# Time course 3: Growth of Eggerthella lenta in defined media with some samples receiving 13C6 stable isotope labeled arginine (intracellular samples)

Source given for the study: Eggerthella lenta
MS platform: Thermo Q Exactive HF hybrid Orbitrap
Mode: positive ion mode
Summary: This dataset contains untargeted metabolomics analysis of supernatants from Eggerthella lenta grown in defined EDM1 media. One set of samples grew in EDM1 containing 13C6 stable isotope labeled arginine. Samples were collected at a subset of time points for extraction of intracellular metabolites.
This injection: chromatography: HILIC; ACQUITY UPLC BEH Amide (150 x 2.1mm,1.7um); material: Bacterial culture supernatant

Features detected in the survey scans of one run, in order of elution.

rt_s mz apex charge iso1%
62 77.0386 7.2e5 - -
62 74.0919 7.0e5 - -
62 341.3166 4.1e5 - -
62 182.9621 4.1e5 - -
62 316.7972 2.3e5 - -
62 272.9027 1.8e5 - -
63 364.7980 8.2e5 - -
63 230.0636 7.1e5 - -
63 464.7231 6.5e5 - -
63 291.8847 6.5e5 - -
63 112.9559 5.2e5 - -
63 133.9600 5.0e5 - -
63 244.8670 4.6e5 - -
63 366.7985 4.1e5 - -
63 100.9569 3.9e5 - -
63 473.2652 3.8e5 - -
63 431.8241 3.8e5 - -
63 405.8244 3.5e5 - -
63 88.9321 3.0e5 - -
63 536.7278 3.0e5 1 42
63 435.8198 2.5e5 - -
63 540.7247 2.4e5 - -
63 117.9798 2.4e5 - -
63 390.7975 2.3e5 - -
63 407.8242 2.0e5 - -
63 400.8224 2.0e5 - -
63 290.8872 1.9e5 - -
63 391.7965 1.9e5 - -
63 192.0557 1.6e5 - -
63 262.8775 1.5e5 - -
63 158.9981 1.3e5 - -
63 91.0543 7.8e5 - -
63 281.1385 6.6e5 - -
63 157.9741 4.6e5 - -
63 114.9564 4.3e5 - -
63 116.9720 4.1e5 - -
63 370.3319 3.9e5 - -
63 303.9042 3.6e5 - -
63 161.9699 3.0e5 - -
63 108.0578 2.9e5 - -
